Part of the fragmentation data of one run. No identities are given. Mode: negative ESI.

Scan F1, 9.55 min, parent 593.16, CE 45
[127.07:26 168.37:23 169.73:21 270.48:23 360.74:22 367.88:19 593.16:100]

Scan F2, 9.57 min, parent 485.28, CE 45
[112.64:27 113.92:30 118.26:23 120.50:26 131.49:28 140.25:22 142.42:27 146.27:23 180.44:26 182.63:31 184.96:25 192.38:26 222.89:27 225.90:25 229.76:26 235.27:26 485.29:100]

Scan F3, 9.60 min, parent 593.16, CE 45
[104.92:21 108.12:24 135.16:20 135.19:20 137.91:21 170.27:20 172.83:19 176.40:19 197.78:22 214.20:19 298.75:22 545.54:22 560.07:20 565.79:21 593.16:100]

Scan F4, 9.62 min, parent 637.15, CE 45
[104.80:36 113.78:35 122.23:40 136.64:47 137.74:34 155.86:40 202.42:37 249.14:52 265.47:37 320.90:45 337.45:34 366.58:44 370.35:36 448.99:42 637.15:100]

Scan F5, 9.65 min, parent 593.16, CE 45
[116.50:19 142.75:22 147.71:24 165.91:23 182.26:29 182.76:21 200.04:22 219.52:22 239.72:21 256.50:20 277.47:21 479.00:20 497.30:26 507.08:22 537.25:23 551.69:21 559.71:21 593.16:100]

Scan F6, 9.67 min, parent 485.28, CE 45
[113.97:19 122.67:19 130.67:19 141.18:18 142.28:20 147.05:18 158.31:20 164.68:24 170.02:20 170.78:23 175.97:19 176.87:20 177.81:20 237.42:21 278.55:21 286.68:21 336.80:22 370.34:23 426.63:22 485.28:100]

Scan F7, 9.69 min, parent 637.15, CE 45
[100.37:79 101.06:86 180.47:97 227.42:86 232.69:90 248.25:87 251.00:100 252.03:83 254.82:99 258.70:94 269.74:82 307.19:88 373.86:82 408.14:90 436.04:94 458.44:91 471.81:97]

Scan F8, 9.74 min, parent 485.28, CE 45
[136.73:38 138.43:31 191.54:35 210.88:31 220.35:35 253.04:31 298.39:31 345.69:28 485.28:100]

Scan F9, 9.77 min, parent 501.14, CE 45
[101.14:22 108.41:31 132.48:24 154.11:27 157.90:24 185.84:27 223.93:24 280.39:32 309.45:26 401.37:33 478.04:26 492.25:26 501.13:100]

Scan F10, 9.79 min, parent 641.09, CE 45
[100.13:75 111.07:77 131.87:76 176.69:81 208.71:83 239.00:95 258.37:85 288.43:84 325.10:89 334.19:85 345.03:90 354.87:70 431.63:78 460.15:84 493.15:85 588.65:85 637.46:100]

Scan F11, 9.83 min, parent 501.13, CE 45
[100.39:34 101.68:38 108.56:33 110.60:34 111.20:29 113.57:33 113.97:35 120.90:42 127.57:47 127.98:40 132.56:32 136.91:36 172.30:37 177.14:42 187.68:34 190.95:38 192.08:48 204.76:47 212.44:33 225.30:35 246.66:34 321.52:42 348.25:35 359.45:43 452.15:38 467.75:36 501.14:100]

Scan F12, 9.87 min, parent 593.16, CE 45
[101.84:30 103.07:29 112.56:31 115.54:30 119.41:31 125.93:26 140.31:26 146.17:28 147.21:35 169.45:33 172.20:27 183.58:31 192.93:30 257.74:37 293.24:31 317.68:29 339.23:26 366.01:29 454.65:28 464.02:30 558.48:31 583.15:32 593.16:100]

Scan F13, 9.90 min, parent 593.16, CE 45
[117.46:33 123.83:36 130.63:32 160.73:36 161.72:38 216.86:33 265.12:36 266.32:34 395.80:37 513.61:35 593.16:100]

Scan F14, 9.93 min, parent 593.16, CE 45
[103.54:34 103.90:39 104.46:35 108.33:41 109.05:36 123.19:40 125.16:41 125.74:38 131.38:31 155.86:34 171.47:36 183.04:38 189.10:38 204.49:38 212.30:33 317.60:43 391.45:33 521.60:32 593.16:100]

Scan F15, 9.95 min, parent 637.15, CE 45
[106.05:47 108.34:42 277.21:39 361.95:44 549.19:51 637.15:100]

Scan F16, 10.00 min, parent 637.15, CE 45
[118.98:57 130.19:66 131.60:44 132.01:48 148.57:50 227.96:56 258.65:53 282.43:51 388.53:46 637.15:100]

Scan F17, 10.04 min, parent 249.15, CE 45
[113.69:95 116.74:89 124.70:100 124.87:92 188.37:91]

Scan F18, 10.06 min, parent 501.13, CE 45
[123.76:32 126.19:29 129.17:29 178.32:30 203.59:29 209.17:27 499.21:27 501.13:100]

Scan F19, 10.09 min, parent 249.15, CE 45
[105.85:87 109.10:82 109.59:97 117.88:100 147.66:79 154.60:89 161.29:95 182.77:82 228.72:92 232.34:73 232.35:74]

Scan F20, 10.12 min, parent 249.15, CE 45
[101.37:61 102.15:55 106.24:66 112.35:53 132.85:53 134.70:54 135.25:56 140.59:54 142.77:58 142.89:53 146.67:58 147.28:54 148.20:54 148.95:59 220.46:55 225.51:57 236.07:54 249.15:100]

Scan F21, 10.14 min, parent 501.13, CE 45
[102.64:32 127.55:28 132.86:27 172.81:27 205.49:28 294.25:26 304.64:27 333.89:29 353.28:25 467.34:34 501.13:100]

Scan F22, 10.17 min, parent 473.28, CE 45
[100.95:10 112.39:10 118.71:11 137.25:9 196.58:11 214.65:10 215.81:9 221.32:9 349.32:10 368.18:10 424.18:10 433.08:11 438.68:10 473.28:100]

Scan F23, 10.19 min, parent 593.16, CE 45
[130.31:23 177.08:24 191.42:27 192.39:23 206.86:25 232.33:24 276.13:21 286.05:27 300.92:25 375.87:25 482.17:26 542.63:24 593.16:100]

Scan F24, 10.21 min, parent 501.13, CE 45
[101.60:21 104.74:18 107.93:18 109.81:20 120.06:22 150.52:20 154.50:20 172.15:19 178.29:20 209.90:21 255.95:21 293.47:22 349.03:23 501.13:100]

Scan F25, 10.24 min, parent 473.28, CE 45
[107.63:7 109.04:7 112.13:6 118.84:6 119.40:7 134.15:8 148.00:7 150.65:7 168.81:6 173.80:6 199.37:7 253.28:7 263.49:7 412.64:7 453.43:7 473.28:100]

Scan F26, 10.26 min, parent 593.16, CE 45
[113.87:31 133.99:26 140.89:31 143.76:33 199.51:34 224.48:31 256.93:35 288.43:30 471.65:27 480.38:33 558.83:34 593.16:100]

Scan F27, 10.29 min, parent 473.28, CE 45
[118.92:7 163.62:8 171.97:8 212.17:7 261.78:7 313.04:10 316.01:9 366.02:8 473.28:100]

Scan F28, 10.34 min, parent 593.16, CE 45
[100.18:28 106.00:31 114.98:30 125.33:34 148.45:34 194.84:32 246.07:29 258.99:31 262.00:28 440.88:30 474.67:31 593.17:100]

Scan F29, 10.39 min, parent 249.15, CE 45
[127.96:80 129.12:91 168.91:91 175.34:73 226.57:100 232.44:87]

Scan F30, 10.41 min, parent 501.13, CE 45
[104.17:28 111.61:27 111.63:31 113.30:27 138.10:28 172.74:32 194.25:29 233.38:32 248.04:28 292.49:32 320.43:33 501.13:100]

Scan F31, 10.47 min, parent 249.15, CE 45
[112.22:54 112.47:52 173.46:57 179.43:58 209.01:80 215.56:58 237.06:78 249.15:100]

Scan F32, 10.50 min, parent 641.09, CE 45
[103.91:78 115.49:85 143.25:88 171.24:82 177.34:85 182.28:88 188.45:81 194.15:96 260.44:88 273.28:87 555.88:83 584.53:91 596.44:100]

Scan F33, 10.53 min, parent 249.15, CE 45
[102.27:89 107.08:88 112.09:89 121.71:84 125.99:86 141.63:83 149.11:100 167.14:86 177.64:81 198.55:87 224.87:88 232.47:87]

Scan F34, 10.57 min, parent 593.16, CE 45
[104.71:46 105.08:50 105.47:42 111.79:44 136.23:50 142.90:60 152.02:41 225.61:43 247.71:40 278.75:44 298.52:46 308.54:44 593.16:100]

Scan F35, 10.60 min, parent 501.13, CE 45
[103.27:34 121.73:33 178.04:37 180.92:33 188.37:37 205.03:37 234.19:32 399.91:37 425.36:38 501.13:100]

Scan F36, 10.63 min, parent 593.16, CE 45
[133.47:27 153.73:26 166.37:28 171.30:33 186.29:29 206.11:30 241.91:29 330.56:28 382.48:32 391.19:34 505.66:32 579.03:29 593.16:100]

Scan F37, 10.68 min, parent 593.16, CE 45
[109.57:52 110.11:51 111.43:56 114.46:59 136.14:59 138.66:67 141.32:57 152.86:56 167.08:61 167.18:56 232.46:79 252.09:59 395.72:57 424.56:59 451.41:58 593.16:100]

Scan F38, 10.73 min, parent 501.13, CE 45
[104.50:36 106.22:34 111.78:34 113.39:39 115.94:39 124.61:35 140.86:45 147.05:39 147.67:38 150.70:42 156.58:39 165.55:40 165.89:38 167.99:37 211.67:35 219.93:42 235.87:42 270.85:34 348.04:46 428.42:37 455.53:38 466.40:46 501.13:100]

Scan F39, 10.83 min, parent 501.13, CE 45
[100.58:31 102.89:40 108.64:37 110.49:37 148.66:35 177.81:39 229.89:35 245.17:44 304.90:35 366.89:32 441.47:34 501.13:100]

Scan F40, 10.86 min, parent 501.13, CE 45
[135.51:24 180.64:26 201.82:22 203.19:24 218.87:27 240.93:30 303.50:24 312.23:24 486.25:24 501.13:100]

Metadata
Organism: Hevea spruceana
Instrument: Thermo LTQ XL
Preparation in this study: Latex extracted with chloroform then methanol, with LPC 18:1-d7 internal standard. UltiMate 3000 with C18 column, LTQ Orbitrap XL, positive and negative modes. MS-DIAL processing.
Run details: material: latex; method: negative mode, reversed phase C18; chromatography: Reversed phase; CERI L-column3 C18 Metal-Free column (100 x 2mm, 2µm); sample source: Latex; species: H. spruceana
Study: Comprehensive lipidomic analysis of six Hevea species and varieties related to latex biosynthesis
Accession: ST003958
